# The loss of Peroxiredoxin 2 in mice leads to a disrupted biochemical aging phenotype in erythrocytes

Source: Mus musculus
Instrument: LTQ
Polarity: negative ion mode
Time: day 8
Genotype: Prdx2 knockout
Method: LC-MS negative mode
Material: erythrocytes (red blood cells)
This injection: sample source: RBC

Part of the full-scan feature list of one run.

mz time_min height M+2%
460.6 0.59 1.4e4 -
436.8 0.59 6.0e3 -
558.4 0.59 5.2e3 -
289.1 0.59 5.1e3 -
452.8 0.59 4.2e3 -
585.9 0.59 3.6e3 -
576.6 0.59 2.4e3 -
552.3 0.59 2.0e3 -
637.7 0.59 1.9e3 -
359.1 0.59 1.7e3 -
401.0 0.59 1.7e3 -
276.2 0.59 1.5e3 -
336.9 0.59 1.4e3 -
187.0 0.60 1.3e4 -
284.9 0.60 1.2e4 -
176.8 0.60 8.9e3 -
424.7 0.60 8.7e3 -
451.8 0.60 8.1e3 -
333.9 0.60 8.0e3 -
478.5 0.60 7.9e3 -
562.3 0.60 6.3e3 -
442.1 0.60 3.9e3 -
431.9 0.60 3.7e3 -
260.4 0.60 3.5e3 -
454.1 0.60 3.0e3 -
549.0 0.60 2.9e3 -
619.7 0.60 2.8e3 -
216.3 0.60 2.2e3 -
608.7 0.60 2.0e3 -
631.1 0.60 1.8e3 -
674.5 0.60 1.8e3 -
781.7 0.60 1.7e3 -
656.1 0.60 1.6e3 -
657.8 0.60 1.6e3 -
707.6 0.60 1.5e3 -
470.1 0.60 1.4e3 -
447.1 0.60 1.3e3 -
103.2 0.61 1.2e4 -
231.0 0.61 1.1e4 -
117.1 0.61 9.9e3 -
560.6 0.61 9.3e3 -
454.9 0.61 6.6e3 30
684.5 0.61 5.3e3 -
522.9 0.61 4.5e3 -
480.5 0.61 4.2e3 -
392.8 0.61 3.9e3 -
304.2 0.61 3.7e3 -
799.0 0.61 3.4e3 -
438.8 0.61 3.2e3 -
315.0 0.61 3.0e3 -
500.4 0.61 2.4e3 -
588.3 0.61 2.3e3 -
349.1 0.61 2.1e3 -
274.6 0.61 1.9e3 -
702.7 0.61 1.8e3 -
320.6 0.61 1.7e3 -
502.2 0.61 1.6e3 -
651.9 0.61 1.4e3 -
446.6 0.61 1.4e3 -
683.2 0.61 1.4e3 -
747.8 0.61 1.4e3 -
313.2 0.61 1.3e3 -
416.6 0.61 1.3e3 -
474.2 0.61 1.3e3 -
259.1 0.61 1.0e4 -
357.0 0.61 8.2e3 -
176.2 0.61 7.1e3 -
402.8 0.61 4.8e3 -
480.7 0.61 3.0e3 -
839.9 0.61 3.0e3 -
402.0 0.61 2.9e3 -
684.9 0.61 2.7e3 -
897.4 0.61 1.9e3 -
553.8 0.61 1.9e3 -
658.6 0.61 1.8e3 -
584.7 0.61 1.8e3 -
649.8 0.61 1.3e3 -
741.9 0.62 4.1e3 -
760.3 0.62 3.2e3 -
529.9 0.62 2.8e3 -
524.8 0.62 2.1e3 -
707.0 0.62 1.3e3 -
160.1 0.63 1.2e4 -
244.0 0.63 1.1e4 -
281.4 0.63 4.4e3 -
758.0 0.63 3.2e3 -
647.8 0.63 2.5e3 -
441.1 0.63 2.4e3 -
443.0 0.63 2.4e3 -
659.8 0.63 2.4e3 -
174.1 0.63 2.1e3 -
377.3 0.63 1.5e3 -
444.9 0.64 7.8e3 -
323.0 0.64 4.4e3 -
359.1 0.64 3.0e3 -
628.8 0.64 2.1e3 -
226.3 0.64 1.8e3 -
607.0 0.64 1.7e3 -
215.9 0.64 1.7e3 -
271.2 0.64 1.6e3 -
